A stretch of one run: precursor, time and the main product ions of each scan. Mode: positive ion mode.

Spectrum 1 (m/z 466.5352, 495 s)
123.115 (54), 125.110 (66), 127.077 (58), 129.972 (79), 158.110 (44), 178.006 (46), 210.122 (45), 234.955 (50), 242.160 (55), 248.080 (42), 249.119 (57), 265.965 (46), 302.213 (54), 325.207 (55), 333.278 (52), 337.225 (44), 345.222 (49), 373.229 (58), 376.377 (51), 394.126 (50), 401.215 (55), 407.932 (33), 422.164 (45), 423.325 (56), 424.334 (38), 427.094 (44), 429.153 (44), 433.895 (61), 447.330 (51), 458.022 (57), 463.306 (36), 463.775 (168), 464.312 (43), 464.354 (50), 466.533 (999)

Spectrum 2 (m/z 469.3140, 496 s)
164.919 (7), 167.102 (7), 172.138 (8), 187.001 (7), 188.006 (8), 195.057 (8), 221.186 (8), 235.132 (8), 259.103 (8), 266.050 (8), 279.267 (7), 280.102 (7), 283.172 (9), 287.185 (8), 294.233 (8), 303.232 (9), 313.102 (7), 326.199 (8), 328.738 (7), 337.200 (9), 394.210 (8), 395.171 (7), 399.427 (7), 407.089 (7), 407.298 (9), 429.367 (8), 429.846 (7), 432.267 (10), 447.416 (8), 466.001 (7), 466.325 (8), 466.534 (136), 467.186 (11), 467.332 (8), 467.535 (54), 469.314 (999)

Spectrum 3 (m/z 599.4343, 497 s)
115.940 (59), 139.019 (74), 171.077 (71), 180.152 (79), 221.149 (52), 229.146 (56), 231.172 (63), 245.152 (54), 250.126 (77), 252.138 (52), 269.136 (62), 287.259 (78), 300.203 (62), 309.232 (55), 314.353 (54), 315.204 (62), 317.179 (66), 319.060 (58), 319.193 (999), 320.195 (124), 337.208 (348), 338.207 (66), 341.107 (56), 401.215 (56), 435.144 (56), 439.280 (54), 460.304 (89), 461.207 (93), 471.257 (55), 475.292 (67), 518.372 (67), 581.362 (54), 595.535 (61), 596.387 (83), 597.382 (56), 599.432 (106)

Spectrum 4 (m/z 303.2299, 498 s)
121.103 (91), 127.145 (59), 130.911 (88), 132.934 (78), 133.103 (61), 149.132 (90), 153.027 (79), 163.150 (76), 167.035 (71), 172.096 (61), 173.116 (73), 225.109 (63), 231.097 (101), 263.233 (61), 264.238 (76), 289.270 (74), 301.094 (69), 301.135 (90), 301.172 (98), 303.230 (999)

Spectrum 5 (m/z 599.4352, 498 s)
153.037 (63), 165.050 (55), 173.132 (64), 250.116 (56), 276.209 (60), 277.176 (59), 281.243 (60), 283.242 (59), 291.188 (79), 301.173 (56), 311.238 (66), 319.154 (74), 319.193 (999), 320.197 (338), 325.207 (55), 330.234 (79), 337.202 (445), 338.211 (139), 350.206 (74), 362.260 (62), 364.259 (57), 401.261 (60), 403.243 (71), 415.253 (57), 416.126 (63), 417.251 (55), 423.347 (57), 461.189 (59), 500.414 (57), 526.428 (63), 529.387 (68), 532.459 (56), 583.397 (79), 585.403 (64), 596.390 (60), 597.376 (150)

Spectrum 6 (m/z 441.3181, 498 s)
68.967 (47), 95.086 (44), 109.102 (57), 119.090 (52), 141.092 (42), 155.060 (46), 175.143 (52), 179.037 (41), 200.121 (54), 239.178 (52), 242.991 (43), 245.222 (43), 249.123 (46), 249.217 (48), 264.248 (62), 269.875 (53), 271.158 (50), 275.112 (51), 299.156 (59), 311.227 (60), 319.192 (303), 320.200 (68), 327.232 (52), 337.199 (270), 337.251 (45), 339.217 (45), 341.177 (43), 385.146 (45), 405.336 (57), 407.250 (57), 407.338 (43), 438.318 (43), 439.218 (47), 439.324 (46), 439.669 (45), 441.318 (999)

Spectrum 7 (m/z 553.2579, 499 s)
95.084 (55), 99.048 (66), 188.058 (52), 195.099 (46), 220.102 (47), 240.025 (55), 250.157 (53), 265.129 (53), 270.280 (43), 278.180 (46), 287.141 (43), 309.121 (42), 313.965 (49), 316.669 (40), 319.188 (51), 325.204 (57), 347.203 (48), 349.190 (46), 350.187 (45), 381.122 (41), 419.177 (48), 473.104 (41), 482.313 (43), 488.170 (66), 505.283 (40), 507.979 (46), 510.418 (51), 511.322 (45), 524.334 (52), 524.822 (60), 533.401 (42), 537.265 (42), 550.622 (46), 551.265 (106), 551.354 (200), 553.255 (999)

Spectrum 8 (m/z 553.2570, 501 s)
97.025 (25), 167.977 (41), 221.152 (26), 242.938 (25), 287.161 (26), 303.228 (29), 313.186 (24), 320.192 (23), 321.204 (31), 338.213 (28), 349.205 (26), 365.080 (40), 370.243 (29), 384.396 (24), 398.195 (24), 419.189 (102), 433.680 (28), 439.806 (26), 446.039 (28), 446.161 (24), 451.419 (30), 467.149 (26), 474.451 (23), 477.318 (44), 479.084 (37), 479.179 (26), 483.274 (24), 500.752 (44), 507.266 (28), 517.362 (28), 518.431 (28), 533.281 (26), 550.352 (29), 551.261 (31), 551.354 (133), 553.257 (999)

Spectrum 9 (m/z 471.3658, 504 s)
163.107 (35), 178.055 (40), 184.894 (36), 186.035 (39), 227.099 (36), 237.028 (32), 249.144 (26), 250.157 (27), 261.109 (29), 264.915 (30), 265.962 (62), 273.170 (30), 289.185 (37), 303.092 (39), 303.224 (25), 309.771 (26), 329.135 (35), 381.040 (28), 407.233 (29), 434.454 (25), 440.348 (28), 454.782 (30), 466.529 (34), 468.685 (33), 469.306 (44), 469.398 (41), 471.366 (999)

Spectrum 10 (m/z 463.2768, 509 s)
195.135 (380), 209.134 (278), 213.168 (357), 226.952 (301), 295.080 (325), 309.180 (365), 333.152 (325), 375.146 (357), 394.205 (325), 398.254 (468), 401.271 (349), 421.906 (444), 425.273 (301), 425.347 (285), 446.223 (278), 447.178 (293), 461.231 (349), 463.274 (999)

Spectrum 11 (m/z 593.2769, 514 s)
158.975 (83), 191.177 (97), 205.118 (87), 255.935 (77), 270.231 (83), 299.042 (99), 299.200 (83), 307.684 (79), 336.148 (79), 359.160 (87), 402.216 (93), 407.655 (95), 415.042 (85), 425.364 (87), 441.201 (97), 447.222 (81), 455.156 (79), 456.158 (83), 460.227 (109), 461.231 (209), 462.239 (111), 473.316 (81), 474.243 (125), 477.168 (89), 487.247 (83), 488.227 (113), 506.238 (79), 524.334 (81), 525.305 (95), 533.256 (290), 534.259 (141), 557.834 (93), 564.227 (87), 575.143 (83), 591.375 (89), 593.274 (999)

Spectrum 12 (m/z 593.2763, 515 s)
125.097 (54), 135.116 (41), 143.070 (40), 156.075 (53), 176.785 (42), 199.097 (45), 259.831 (56), 278.187 (51), 281.172 (57), 283.252 (43), 333.090 (55), 347.262 (48), 348.168 (42), 389.340 (43), 413.745 (53), 459.211 (46), 460.223 (92), 475.250 (57), 481.653 (44), 487.247 (43), 492.245 (92), 505.223 (61), 519.237 (43), 519.323 (41), 523.213 (41), 523.673 (54), 525.204 (53), 533.250 (222), 534.252 (82), 561.422 (45), 567.295 (46), 590.881 (49), 591.372 (94), 591.402 (99), 591.718 (45), 593.273 (999)

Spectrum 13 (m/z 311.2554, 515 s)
181.061 (81), 237.055 (74), 260.168 (71), 292.290 (80), 309.135 (122), 309.173 (101), 309.204 (136), 309.241 (46), 309.292 (80), 311.254 (999)

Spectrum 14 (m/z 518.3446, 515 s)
151.061 (493), 171.113 (520), 203.173 (684), 243.938 (547), 270.316 (684), 280.939 (630), 286.184 (506), 290.082 (479), 300.072 (520), 301.169 (547), 336.258 (506), 349.171 (588), 351.007 (561), 383.277 (616), 385.243 (493), 406.234 (684), 462.445 (657), 479.292 (616), 480.374 (506), 483.239 (753), 501.340 (643), 503.304 (397), 515.268 (520), 515.389 (712), 516.221 (479), 516.278 (479), 516.409 (630), 518.338 (999)

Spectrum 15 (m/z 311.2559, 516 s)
129.070 (54), 129.091 (37), 135.000 (35), 168.096 (37), 168.904 (34), 177.832 (39), 210.102 (31), 231.901 (39), 249.172 (39), 251.250 (35), 255.186 (48), 268.274 (37), 279.096 (39), 291.184 (41), 292.177 (35), 298.181 (34), 309.129 (114), 309.201 (35), 309.241 (64), 311.255 (999)

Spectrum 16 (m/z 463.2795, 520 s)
140.938 (882), 173.123 (816), 211.119 (866), 235.131 (599), 235.281 (766), 242.287 (882), 272.868 (732), 303.082 (999), 307.313 (666), 314.730 (599), 325.063 (583), 327.234 (583), 344.840 (849), 363.287 (583), 393.200 (500), 407.333 (666), 419.334 (766), 425.338 (599), 438.812 (682), 461.303 (616)

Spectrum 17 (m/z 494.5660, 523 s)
191.144 (55), 194.133 (80), 217.130 (60), 226.065 (64), 231.096 (86), 233.152 (69), 242.290 (77), 288.919 (52), 308.299 (55), 311.199 (57), 335.302 (58), 338.927 (66), 344.143 (64), 361.919 (54), 373.033 (80), 413.260 (55), 453.268 (60), 453.319 (55), 454.277 (72), 475.218 (60), 478.534 (54), 491.288 (57), 492.288 (52), 492.544 (67), 494.565 (999)

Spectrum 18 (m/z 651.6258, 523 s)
159.080 (34), 189.080 (34), 197.027 (34), 227.141 (39), 239.077 (38), 249.226 (35), 251.156 (40), 263.091 (35), 281.142 (34), 285.117 (33), 293.213 (30), 335.200 (36), 337.306 (999), 337.365 (30), 338.311 (307), 339.316 (114), 341.155 (32), 380.279 (31), 390.323 (30), 399.288 (36), 455.198 (30), 493.355 (38), 523.213 (31), 567.368 (31), 585.402 (40), 608.423 (42), 609.428 (32), 609.510 (35), 610.521 (49), 648.424 (35), 649.435 (55)

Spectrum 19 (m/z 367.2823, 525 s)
187.823 (75), 207.087 (89), 213.070 (68), 243.901 (65), 259.106 (58), 289.131 (57), 295.193 (109), 301.207 (175), 313.200 (86), 362.210 (81), 365.133 (117), 365.163 (66), 365.223 (54), 367.282 (999)

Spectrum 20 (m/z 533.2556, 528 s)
237.156 (87), 243.848 (98), 251.181 (82), 289.172 (108), 349.219 (87), 379.193 (80), 389.073 (92), 392.192 (114), 404.230 (83), 405.139 (78), 410.710 (78), 440.348 (87), 455.215 (83), 456.224 (78), 463.271 (137), 475.218 (83), 487.205 (126), 487.251 (128), 489.111 (80), 489.265 (94), 490.265 (112), 495.390 (80), 499.209 (103), 500.227 (160), 501.216 (213), 506.264 (89), 515.247 (385), 515.493 (80), 516.253 (291), 517.479 (85), 529.810 (90), 530.409 (133), 530.530 (131), 531.362 (128), 531.529 (101), 533.255 (999)

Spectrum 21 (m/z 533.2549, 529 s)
90.976 (50), 133.062 (43), 153.051 (49), 163.992 (43), 164.983 (41), 226.143 (41), 235.235 (54), 238.141 (42), 247.109 (43), 282.267 (44), 304.171 (55), 374.190 (48), 435.255 (50), 444.173 (52), 453.776 (41), 456.229 (83), 470.539 (49), 485.195 (80), 487.245 (74), 488.237 (66), 489.255 (91), 493.325 (89), 500.219 (58), 501.229 (42), 503.248 (42), 505.263 (50), 515.239 (270), 516.248 (130), 517.260 (84), 518.228 (47), 523.212 (54), 530.405 (69), 530.527 (87), 531.351 (52), 531.413 (50), 533.254 (999)

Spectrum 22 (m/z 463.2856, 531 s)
108.088 (940), 149.059 (705), 183.120 (783), 194.935 (999), 226.011 (881), 239.180 (783), 242.283 (999), 270.312 (744), 318.214 (979), 323.164 (764), 327.097 (803), 327.229 (940), 327.928 (940), 345.091 (803), 393.203 (764), 395.205 (764), 398.830 (842), 398.869 (861), 407.373 (724), 425.326 (744), 460.332 (940), 461.486 (685)

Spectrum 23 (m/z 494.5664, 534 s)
158.962 (141), 200.019 (87), 217.103 (65), 220.938 (67), 221.936 (69), 223.115 (92), 226.944 (89), 255.120 (63), 268.310 (107), 275.147 (74), 276.774 (78), 288.917 (92), 289.906 (82), 321.175 (82), 322.006 (92), 437.230 (82), 453.212 (76), 456.864 (67), 479.427 (76), 489.886 (72), 492.130 (67), 492.288 (65), 492.802 (69), 494.568 (999)

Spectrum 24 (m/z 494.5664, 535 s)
139.040 (44), 150.135 (55), 224.109 (62), 226.950 (126), 227.137 (53), 235.198 (59), 242.284 (64), 270.325 (52), 280.295 (66), 282.318 (47), 288.918 (79), 288.947 (68), 289.933 (52), 293.874 (45), 307.209 (68), 323.046 (49), 330.005 (55), 413.320 (58), 416.327 (45), 419.332 (50), 438.250 (53), 460.281 (64), 464.257 (76), 477.533 (50), 479.313 (48), 480.251 (49), 491.287 (91), 491.552 (38), 492.377 (50), 492.555 (98), 494.564 (999)

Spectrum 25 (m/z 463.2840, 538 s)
121.063 (741), 153.056 (709), 158.959 (999), 209.194 (741), 215.099 (725), 226.957 (645), 235.198 (725), 242.290 (790), 283.258 (596), 318.029 (790), 326.997 (596), 332.142 (709), 339.120 (822), 382.310 (612), 393.198 (645), 393.292 (628), 399.800 (725), 439.038 (628), 460.315 (596), 461.170 (790), 461.313 (516)

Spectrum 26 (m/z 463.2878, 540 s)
141.035 (449), 144.957 (398), 158.962 (428), 159.098 (398), 173.074 (459), 177.084 (489), 177.166 (367), 184.997 (571), 186.992 (408), 204.178 (479), 226.949 (408), 227.195 (398), 228.089 (500), 232.083 (367), 241.065 (459), 256.961 (428), 263.094 (408), 299.052 (408), 300.189 (428), 325.150 (510), 354.171 (377), 357.837 (530), 380.177 (367), 399.355 (408), 400.374 (367), 401.294 (388), 402.288 (428), 419.061 (449), 428.283 (581), 429.301 (398), 430.910 (398), 443.293 (449), 461.145 (357), 461.260 (398), 461.354 (418), 463.283 (999)

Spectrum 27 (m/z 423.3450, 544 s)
111.075 (51), 113.024 (55), 119.057 (55), 123.044 (79), 135.113 (50), 158.960 (69), 159.113 (73), 169.096 (72), 188.151 (69), 193.191 (54), 218.195 (80), 247.197 (63), 282.227 (61), 287.235 (118), 288.922 (45), 299.245 (58), 302.258 (55), 324.188 (66), 334.173 (55), 340.298 (51), 377.226 (61), 383.214 (48), 385.172 (54), 385.258 (51), 404.730 (58), 407.363 (98), 407.403 (63), 409.360 (74), 410.137 (58), 418.222 (58), 420.276 (59), 421.233 (51), 423.344 (999)

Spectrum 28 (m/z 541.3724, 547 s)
139.009 (35), 158.015 (28), 185.891 (28), 188.025 (29), 212.062 (40), 230.029 (27), 374.267 (27), 403.118 (47), 417.177 (29), 441.297 (29), 455.227 (29), 458.226 (33), 458.955 (31), 471.303 (37), 499.856 (31), 523.176 (38), 524.428 (34), 538.237 (27), 538.551 (28), 539.267 (60), 539.318 (26), 539.378 (28), 541.368 (999)

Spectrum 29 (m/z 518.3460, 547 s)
51.031 (165), 136.989 (155), 148.029 (158), 171.137 (128), 172.139 (145), 190.041 (114), 199.159 (148), 200.177 (131), 208.069 (128), 209.062 (121), 221.072 (145), 224.079 (165), 243.938 (114), 245.105 (161), 253.056 (131), 270.316 (182), 276.084 (494), 284.294 (118), 311.265 (148), 316.193 (118), 363.108 (128), 459.390 (128), 464.111 (121), 475.326 (121), 481.359 (168), 485.284 (185), 487.334 (138), 503.306 (118), 515.348 (131), 515.384 (138), 518.343 (999)

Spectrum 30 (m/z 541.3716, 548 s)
167.124 (36), 182.967 (60), 185.162 (45), 200.952 (34), 243.938 (44), 247.898 (52), 254.284 (37), 294.048 (36), 318.864 (36), 343.231 (38), 369.221 (42), 399.021 (45), 423.931 (53), 458.954 (34), 470.323 (40), 471.783 (41), 478.555 (47), 483.256 (38), 497.220 (43), 508.292 (41), 522.307 (50), 538.602 (35), 539.289 (41), 539.368 (48), 541.369 (999)

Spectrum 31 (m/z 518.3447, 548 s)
148.004 (195), 148.036 (151), 156.055 (138), 162.053 (118), 199.176 (131), 207.135 (155), 208.056 (151), 221.067 (434), 222.076 (124), 236.023 (151), 243.934 (124), 253.050 (229), 265.962 (128), 270.307 (98), 271.174 (145), 276.082 (346), 314.169 (118), 328.997 (165), 353.266 (158), 381.296 (148), 385.266 (148), 398.285 (202), 416.238 (141), 447.919 (124), 471.277 (118), 479.348 (124), 482.167 (148), 485.301 (148), 496.231 (131), 501.240 (158), 501.343 (148), 503.443 (148), 515.172 (178), 515.381 (104), 518.346 (999)

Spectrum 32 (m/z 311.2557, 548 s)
135.039 (57), 173.897 (72), 221.062 (55), 224.013 (58), 229.067 (52), 242.033 (70), 248.158 (69), 261.160 (54), 268.203 (72), 292.912 (76), 296.174 (61), 297.824 (63), 309.128 (111), 309.167 (75), 309.200 (57), 309.239 (54), 311.254 (999)

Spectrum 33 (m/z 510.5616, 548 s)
103.096 (103), 111.079 (75), 126.136 (90), 140.159 (112), 168.062 (254), 173.017 (65), 190.091 (86), 241.114 (101), 254.278 (116), 255.288 (112), 256.269 (95), 256.313 (129), 270.319 (93), 272.217 (112), 282.311 (99), 284.294 (86), 292.950 (86), 297.138 (86), 305.933 (146), 306.902 (75), 326.328 (103), 327.191 (80), 338.399 (82), 421.141 (86), 435.292 (105), 443.259 (99), 449.791 (84), 463.237 (80), 469.150 (82), 478.965 (93), 491.282 (93), 507.329 (235), 508.246 (228), 508.337 (260), 508.577 (734), 510.560 (999)

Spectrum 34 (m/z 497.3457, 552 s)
96.089 (26), 105.018 (20), 157.988 (17), 158.971 (26), 173.055 (20), 226.953 (44), 228.959 (28), 242.281 (22), 268.297 (18), 293.161 (22), 294.933 (21), 315.189 (19), 351.167 (17), 362.932 (25), 365.110 (19), 369.806 (24), 371.838 (18), 388.139 (26), 395.245 (19), 398.754 (25), 434.151 (23), 451.828 (17), 463.280 (19), 466.902 (17), 477.363 (18), 480.726 (17), 482.342 (19), 491.936 (18), 494.567 (130), 495.249 (61), 495.319 (14), 495.571 (85), 495.815 (28), 497.344 (999)

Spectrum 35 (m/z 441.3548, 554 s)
123.113 (77), 125.026 (65), 140.145 (75), 147.124 (68), 158.966 (68), 165.123 (84), 167.111 (70), 190.168 (84), 191.108 (70), 227.960 (74), 243.108 (74), 271.253 (92), 309.085 (81), 347.340 (124), 367.662 (88), 371.159 (83), 379.185 (74), 385.239 (72), 405.419 (66), 438.227 (66), 438.792 (95), 439.229 (49), 439.320 (104), 439.372 (65), 441.356 (999)

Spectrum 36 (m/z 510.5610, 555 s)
111.115 (66), 155.109 (66), 194.157 (57), 205.078 (64), 209.114 (63), 226.948 (114), 233.118 (70), 281.245 (76), 283.320 (66), 284.328 (64), 288.302 (59), 318.796 (64), 326.817 (68), 327.234 (63), 332.839 (68), 376.890 (70), 386.983 (80), 391.912 (66), 425.777 (61), 442.879 (59), 447.363 (60), 459.193 (77), 466.107 (59), 467.797 (110), 483.580 (68), 484.403 (70), 485.700 (63), 491.450 (61), 491.763 (67), 493.563 (80), 507.329 (126), 507.803 (118), 508.327 (144), 508.578 (694), 508.840 (66), 510.560 (999)

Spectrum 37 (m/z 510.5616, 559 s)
129.990 (45), 143.148 (46), 175.109 (41), 184.100 (61), 199.089 (49), 204.033 (58), 220.935 (43), 223.151 (38), 226.944 (48), 254.290 (83), 255.276 (45), 256.304 (47), 268.301 (42), 273.325 (39), 279.226 (43), 282.317 (57), 286.307 (79), 299.007 (53), 348.271 (57), 351.025 (38), 358.142 (48), 374.895 (52), 375.065 (47), 422.188 (42), 424.141 (49), 424.875 (39), 427.447 (40), 454.960 (51), 473.809 (42), 483.261 (39), 491.058 (45), 493.389 (42), 507.317 (80), 507.817 (80), 508.577 (647), 510.561 (999)

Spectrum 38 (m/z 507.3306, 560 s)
119.085 (437), 127.093 (378), 182.889 (369), 188.102 (524), 215.090 (388), 240.071 (543), 240.274 (466), 243.118 (378), 250.119 (388), 254.285 (398), 255.288 (456), 256.296 (407), 270.316 (407), 282.313 (514), 283.171 (417), 288.921 (378), 291.100 (378), 317.199 (475), 339.374 (388), 355.998 (369), 371.147 (369), 383.164 (456), 407.277 (437), 420.223 (398), 420.288 (388), 421.219 (407), 425.277 (398), 433.239 (524), 441.753 (388), 445.122 (437), 485.253 (475), 488.772 (388), 490.564 (427), 505.231 (475), 505.343 (563), 507.325 (999)

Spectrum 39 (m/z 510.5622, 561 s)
132.938 (47), 197.041 (43), 203.037 (51), 226.949 (51), 227.204 (52), 256.254 (79), 258.274 (41), 259.291 (49), 282.318 (46), 283.315 (40), 284.334 (42), 289.087 (46), 294.950 (46), 299.311 (43), 309.264 (40), 311.916 (38), 318.797 (49), 338.268 (45), 372.176 (39), 423.215 (43), 439.468 (42), 441.284 (40), 467.187 (46), 470.289 (53), 470.820 (43), 473.272 (42), 489.816 (40), 492.546 (102), 501.184 (40), 507.248 (49), 507.312 (88), 507.401 (39), 507.813 (81), 508.337 (67), 508.581 (679), 510.562 (999)

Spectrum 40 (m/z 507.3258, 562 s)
165.011 (145), 178.015 (193), 183.134 (152), 207.104 (189), 216.099 (171), 232.072 (141), 232.093 (160), 256.266 (141), 256.301 (137), 257.263 (182), 261.093 (130), 282.315 (145), 286.304 (193), 288.924 (137), 306.282 (175), 313.281 (186), 315.193 (134), 335.266 (134), 365.297 (130), 371.347 (145), 385.099 (149), 436.981 (171), 437.248 (156), 439.309 (171), 474.789 (219), 475.188 (156), 489.287 (145), 489.322 (141), 490.534 (149), 491.323 (167), 492.561 (200), 493.558 (234), 495.253 (137), 505.367 (141), 505.408 (149), 507.326 (999)

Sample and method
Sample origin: Cyanobacteria
Instrument: maXis
Preparation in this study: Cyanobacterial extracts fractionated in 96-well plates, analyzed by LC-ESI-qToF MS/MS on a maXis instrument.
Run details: method: LC-ESI-qToF MS/MS, maXis
Study: Cyanobacteria
